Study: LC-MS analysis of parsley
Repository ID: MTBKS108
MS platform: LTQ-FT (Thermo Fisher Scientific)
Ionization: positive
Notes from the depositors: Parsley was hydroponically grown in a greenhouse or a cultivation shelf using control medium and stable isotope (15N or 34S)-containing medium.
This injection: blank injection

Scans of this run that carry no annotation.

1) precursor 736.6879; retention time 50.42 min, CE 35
  379.9899[44.6]
  461.9077[30.2]
  492.2657[20.4]
  636.4240[42.8]
  665.3106[32.1]
  692.7386[37.3]
  706.5896[39.1]
  717.7894[100.0]
  718.9218[83.4]
  722.3460[15.6]

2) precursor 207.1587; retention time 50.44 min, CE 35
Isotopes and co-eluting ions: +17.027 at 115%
  89.0144[20.2]
  133.0477[45.3]
  145.0742[28.3]
  151.0489[100.0]
  189.1606[6.0]

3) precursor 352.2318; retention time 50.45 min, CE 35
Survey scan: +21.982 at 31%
  113.1056[9.3]
  123.1402[7.5]
  264.1834[5.7]
  289.0023[25.8]
  307.1262[17.5]
  308.1083[6.6]
  319.2332[12.3]
  334.2515[100.0]
  335.2344[11.3]
  337.1213[6.9]

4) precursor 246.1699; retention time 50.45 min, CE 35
  182.9652[10.4]
  204.9450[87.6]
  211.1633[11.5]
  222.9843[9.9]
  228.2410[31.5]
  229.0249[100.0]

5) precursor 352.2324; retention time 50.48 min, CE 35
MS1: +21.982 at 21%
  112.9000[15.8]
  131.1024[7.9]
  136.9656[6.0]
  288.2821[9.4]
  288.8829[29.2]
  292.9893[6.2]
  306.8267[5.7]
  310.8290[5.3]
  316.1703[6.2]
  334.2547[100.0]

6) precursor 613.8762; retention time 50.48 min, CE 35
  305.0708[23.5]
  369.2708[18.0]
  496.8797[19.7]
  506.7853[58.8]
  511.0397[38.1]
  524.6030[39.8]
  570.0670[22.6]
  595.2777[100.0]
  596.4485[40.2]
  598.5815[20.9]

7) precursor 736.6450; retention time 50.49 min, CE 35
  403.0491[69.9]
  434.4803[38.2]
  650.0826[45.0]
  674.9239[38.9]
  684.3763[75.7]
  690.0411[21.9]
  697.9918[100.0]
  718.1292[31.0]
  721.2614[40.8]

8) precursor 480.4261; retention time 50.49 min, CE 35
  167.2015[23.7]
  171.0826[12.4]
  195.0930[15.2]
  293.3178[100.0]
  307.3419[48.3]
  420.8772[31.3]
  445.4457[25.5]
  457.6908[24.9]
  461.7027[35.3]
  462.3307[19.4]

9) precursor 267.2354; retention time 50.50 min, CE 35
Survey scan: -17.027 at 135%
  123.0331[9.2]
  169.0428[19.2]
  209.0336[22.0]
  231.2769[12.3]
  234.8526[12.5]
  239.2287[11.6]
  248.9958[100.0]
  250.2564[37.2]
  251.0936[13.2]
  252.0703[13.3]

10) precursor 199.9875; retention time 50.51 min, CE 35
  158.8234[100.0]

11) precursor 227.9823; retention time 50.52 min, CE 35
  186.8463[100.0]
  193.1611[5.6]
  209.0853[6.2]
  210.1379[8.2]
  211.0983[4.7]

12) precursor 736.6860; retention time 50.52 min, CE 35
  451.7421[40.6]
  609.9250[40.6]
  662.9615[34.1]
  674.1050[24.6]
  716.1708[49.4]
  718.9524[100.0]

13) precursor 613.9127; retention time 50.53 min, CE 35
  309.2208[26.3]
  436.0221[56.4]
  441.3704[60.0]
  492.0459[33.0]
  501.4647[28.0]
  513.8077[35.2]
  577.1979[30.7]
  595.6234[48.7]
  596.7828[34.8]
  604.7504[100.0]

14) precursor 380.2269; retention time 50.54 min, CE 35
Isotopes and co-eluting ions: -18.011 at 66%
  164.9686[18.8]
  222.9437[10.0]
  279.9231[9.2]
  291.2252[11.9]
  316.8562[31.9]
  322.2047[13.9]
  339.0598[19.6]
  344.3428[17.9]
  362.2389[100.0]
  363.0847[26.8]

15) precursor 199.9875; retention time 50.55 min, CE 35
  158.9213[100.0]

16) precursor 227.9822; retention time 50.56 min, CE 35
  186.9205[100.0]
  193.1243[4.2]
  207.2357[4.5]
  209.0904[10.9]
  210.1137[10.9]

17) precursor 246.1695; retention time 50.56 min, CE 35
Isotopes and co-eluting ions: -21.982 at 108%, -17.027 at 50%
  204.9275[46.5]
  211.1890[23.0]
  222.8228[9.3]
  229.0386[100.0]

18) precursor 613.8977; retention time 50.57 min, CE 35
  178.2138[22.8]
  271.1762[28.4]
  349.1336[100.0]
  356.3783[24.9]
  511.1390[41.2]
  553.0936[30.1]
  567.8917[61.1]
  572.5927[35.2]
  595.9346[69.7]
  596.7053[24.2]

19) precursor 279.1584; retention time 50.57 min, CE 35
  148.9112[46.5]
  167.0117[14.5]
  178.9680[8.0]
  201.0859[6.8]
  205.0340[100.0]
  207.0735[5.8]
  221.1502[13.5]
  233.1977[11.2]
  251.1678[10.2]
  261.0088[36.0]

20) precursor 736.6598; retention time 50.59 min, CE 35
  339.1619[21.4]
  637.1694[28.9]
  648.2411[36.4]
  663.1181[40.3]
  683.3925[51.1]
  693.1753[68.1]
  700.3105[100.0]
  718.5477[59.9]

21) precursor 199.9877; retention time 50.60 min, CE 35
  158.9010[100.0]
  182.0984[4.4]

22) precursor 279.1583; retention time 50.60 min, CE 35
  149.0277[43.3]
  166.9796[7.7]
  193.0359[7.3]
  201.0688[9.2]
  204.9151[100.0]
  221.1069[14.3]
  222.9816[5.1]
  233.0902[5.1]
  261.2621[25.2]
  262.9129[8.7]

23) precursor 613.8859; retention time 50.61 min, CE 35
  287.1284[86.9]
  339.3760[66.7]
  358.0125[31.7]
  380.2910[42.2]
  413.4583[32.8]
  514.3231[38.6]
  570.5501[58.8]
  572.0314[100.0]
  579.7155[56.6]
  595.3726[38.1]

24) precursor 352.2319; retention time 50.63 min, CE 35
  122.9706[24.5]
  131.0534[28.9]
  177.1810[23.7]
  178.8894[14.3]
  208.2278[22.3]
  242.0282[18.2]
  289.1000[72.0]
  294.1983[18.7]
  334.1949[100.0]
  335.0397[20.7]

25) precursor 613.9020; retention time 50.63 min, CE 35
  221.1784[36.9]
  287.3597[18.6]
  425.3470[34.3]
  428.5115[34.8]
  466.1499[25.7]
  474.0294[54.5]
  520.8764[26.6]
  537.5716[13.2]
  576.8137[56.6]
  595.3769[100.0]

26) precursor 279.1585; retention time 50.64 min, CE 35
  148.9845[28.8]
  167.0587[8.5]
  205.0201[100.0]
  210.8375[5.0]
  233.1875[6.3]
  235.0927[5.9]
  243.2964[16.9]
  261.1444[27.4]
  262.1222[5.5]
  263.0001[6.4]

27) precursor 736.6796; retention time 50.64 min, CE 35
  629.6822[36.4]
  642.5489[59.4]
  677.9619[100.0]
  689.9208[50.2]
  692.1193[75.1]
  692.8611[53.8]
  702.8542[29.4]
  710.6644[92.9]
  717.8259[34.1]
  718.7346[38.2]

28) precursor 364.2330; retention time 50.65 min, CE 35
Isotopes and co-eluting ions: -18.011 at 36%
  108.8467[13.7]
  124.8697[14.0]
  169.0307[12.9]
  251.0766[10.2]
  301.0206[37.8]
  314.9774[12.0]
  323.0587[10.6]
  329.0909[14.7]
  346.1548[100.0]
  347.0829[16.8]

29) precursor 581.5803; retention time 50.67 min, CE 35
  191.0536[30.5]
  293.0779[85.0]
  365.1512[35.4]
  379.3908[28.4]
  466.2094[50.9]
  467.2464[81.1]
  522.2709[64.5]
  523.5400[59.2]
  563.1945[100.0]
  564.7322[47.9]

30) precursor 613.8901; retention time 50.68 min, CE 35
  223.1676[23.5]
  326.9743[44.5]
  383.1874[27.1]
  552.4316[24.4]
  567.7933[20.2]
  569.2921[100.0]
  578.5147[17.2]
  595.4338[45.9]
  596.2638[50.0]
  597.6763[28.1]

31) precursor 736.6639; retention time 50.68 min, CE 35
  480.2568[36.8]
  482.1736[100.0]
  599.2184[57.8]
  674.3742[66.2]
  677.0402[43.9]
  695.0392[45.3]
  706.5527[62.0]
  718.8687[57.8]
  734.7158[53.4]

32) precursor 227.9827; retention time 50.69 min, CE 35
  168.9882[4.3]
  186.9020[100.0]
  193.0226[6.2]
  209.1440[7.5]
  210.1605[13.3]
  211.0938[5.5]

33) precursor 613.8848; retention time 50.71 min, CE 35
  185.1676[23.6]
  358.1991[18.0]
  375.0075[20.7]
  414.1959[14.1]
  509.4009[15.9]
  526.9852[20.9]
  528.9466[10.7]
  555.4653[46.1]
  596.1367[100.0]
  597.1833[73.6]

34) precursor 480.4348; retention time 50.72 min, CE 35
  241.0806[16.5]
  349.0672[22.1]
  372.2458[14.3]
  417.0891[37.7]
  418.2433[16.0]
  434.1734[14.1]
  439.0366[100.0]
  448.7042[17.5]
  462.2631[81.6]
  465.3220[22.0]

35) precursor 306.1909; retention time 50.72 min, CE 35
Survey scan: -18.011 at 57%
  171.0016[16.4]
  217.9775[11.0]
  228.9035[13.8]
  243.1539[30.7]
  260.0978[9.2]
  264.8666[71.1]
  275.2354[11.6]
  282.7379[11.8]
  288.1549[91.1]
  289.0485[100.0]

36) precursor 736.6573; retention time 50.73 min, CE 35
  489.4376[25.4]
  508.2247[100.0]
  561.9757[40.3]
  577.7253[51.6]
  609.1401[49.1]
  692.8146[49.1]
  700.4881[52.5]
  708.7454[33.6]
  718.0352[23.2]

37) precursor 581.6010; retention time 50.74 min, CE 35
  294.2294[21.2]
  425.0325[24.0]
  489.5005[49.3]
  523.7075[30.3]
  535.2864[40.0]
  536.1126[48.4]
  544.9403[30.0]
  563.2319[100.0]
  566.2027[46.4]
  572.2910[24.0]

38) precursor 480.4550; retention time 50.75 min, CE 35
  156.8085[22.7]
  228.1246[23.2]
  307.0897[22.0]
  366.1328[27.9]
  397.9607[32.6]
  417.4924[36.4]
  437.2648[29.3]
  439.1067[99.9]
  462.0623[100.0]
  463.3239[83.4]

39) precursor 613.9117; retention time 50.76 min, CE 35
  272.2409[85.9]
  281.2037[99.4]
  359.3587[39.5]
  424.4059[49.5]
  434.3526[38.1]
  550.4517[41.5]
  553.3996[35.9]
  578.0982[100.0]
  595.5764[91.1]
  596.2602[50.8]

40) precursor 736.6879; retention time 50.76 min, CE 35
  246.2983[34.4]
  643.0193[31.2]
  679.1166[43.8]
  691.0292[84.3]
  718.7105[100.0]
  719.4490[37.0]

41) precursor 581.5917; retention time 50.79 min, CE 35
  171.0265[63.5]
  178.0315[55.8]
  403.2032[42.0]
  499.2259[83.0]
  517.3035[67.8]
  519.9030[41.0]
  523.2139[67.8]
  545.1692[68.2]
  563.2950[100.0]
  564.2963[59.7]

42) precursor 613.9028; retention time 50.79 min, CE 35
  357.1978[100.0]
  397.7767[21.4]
  467.7285[31.1]
  509.1851[27.4]
  549.2864[19.1]
  555.0596[11.1]
  567.5513[22.2]
  571.0363[13.1]
  577.7592[15.7]
  596.0872[18.7]

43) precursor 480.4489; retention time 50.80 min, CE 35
  297.0435[19.3]
  300.7179[24.7]
  308.7800[19.4]
  315.0042[25.7]
  351.8357[36.2]
  417.1658[23.0]
  421.0252[18.1]
  423.2640[22.6]
  438.6650[20.2]
  462.4983[100.0]

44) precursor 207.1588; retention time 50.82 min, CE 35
  89.0058[22.3]
  133.0383[50.2]
  144.9939[36.6]
  151.0478[100.0]
  189.0209[7.7]

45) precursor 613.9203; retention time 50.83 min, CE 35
  181.1668[51.0]
  266.0781[51.8]
  327.0797[37.5]
  337.1485[47.6]
  402.7277[57.0]
  424.8077[42.3]
  492.4659[41.6]
  560.0218[70.7]
  575.3675[55.6]
  595.4522[100.0]

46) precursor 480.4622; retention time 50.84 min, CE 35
  266.8197[43.5]
  305.9896[51.7]
  393.1778[24.3]
  417.2131[19.1]
  418.7389[32.4]
  427.3070[42.8]
  434.6871[60.1]
  449.2274[20.7]
  462.1450[40.9]
  463.2092[100.0]

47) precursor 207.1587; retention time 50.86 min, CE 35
  88.9135[21.4]
  133.0543[55.2]
  145.0361[43.5]
  151.0424[100.0]
  189.1035[10.0]

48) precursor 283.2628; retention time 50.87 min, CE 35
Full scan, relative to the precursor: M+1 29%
  94.9745[15.3]
  109.1251[20.3]
  121.0238[16.0]
  135.0534[10.3]
  198.0661[25.0]
  236.9372[10.8]
  241.1874[10.4]
  242.0855[34.7]
  247.1907[35.6]
  265.2100[100.0]

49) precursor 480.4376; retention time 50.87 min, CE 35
  225.0008[47.4]
  267.1742[40.2]
  293.2845[39.5]
  416.7661[61.5]
  434.0384[89.0]
  434.8374[54.1]
  438.8694[80.4]
  459.8908[41.2]
  462.3082[100.0]
  463.4755[70.2]

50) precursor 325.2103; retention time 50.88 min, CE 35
  268.0540[42.0]
  269.1448[100.0]
  278.8396[9.4]
  307.1732[8.5]

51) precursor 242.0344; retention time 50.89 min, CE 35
  108.9455[5.5]
  171.0024[5.9]
  181.2027[12.7]
  181.8987[9.9]
  185.0004[5.5]
  200.9240[100.0]
  205.1539[7.5]
  223.1472[38.5]
  224.1755[27.4]
  225.1331[19.2]

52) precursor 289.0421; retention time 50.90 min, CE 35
  112.8844[16.2]
  171.1476[13.0]
  217.1558[9.3]
  226.8829[31.0]
  231.1945[13.2]
  243.1310[15.4]
  245.9098[30.1]
  247.7941[17.0]
  270.2813[13.5]
  271.2250[100.0]

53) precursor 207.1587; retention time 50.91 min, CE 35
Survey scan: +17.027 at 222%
  88.9846[17.9]
  132.9446[50.8]
  145.0510[30.0]
  150.9853[100.0]
  189.0752[9.5]

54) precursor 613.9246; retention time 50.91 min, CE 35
  356.3236[30.4]
  424.1851[19.3]
  500.9889[50.3]
  535.3144[21.5]
  539.7335[45.8]
  553.1346[40.3]
  567.9487[100.0]
  595.7659[42.9]

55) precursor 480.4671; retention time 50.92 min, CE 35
  337.0022[22.6]
  343.1890[30.4]
  359.1399[29.8]
  365.0970[23.3]
  383.2546[21.8]
  399.0604[21.8]
  434.1166[45.3]
  445.1580[46.9]
  462.1762[100.0]
  463.2134[53.8]

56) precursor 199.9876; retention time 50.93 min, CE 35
  158.9585[100.0]
  182.1058[4.9]

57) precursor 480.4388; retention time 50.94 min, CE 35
  152.8993[14.5]
  226.9972[18.7]
  229.1195[16.6]
  304.9384[25.3]
  382.2088[19.3]
  439.2821[17.6]
  444.9908[68.4]
  459.8765[15.6]
  462.1900[100.0]
  463.2296[26.8]

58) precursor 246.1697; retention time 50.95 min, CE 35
  204.8727[49.7]
  222.7539[7.9]
  228.7470[100.0]

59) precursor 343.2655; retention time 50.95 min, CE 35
  325.1979[100.0]

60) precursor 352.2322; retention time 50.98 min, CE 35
  112.9815[13.4]
  114.8819[6.1]
  130.9514[6.4]
  169.0478[10.6]
  181.1326[7.1]
  221.9186[6.6]
  288.8254[28.4]
  316.1274[12.1]
  334.1711[100.0]
  335.2905[7.0]
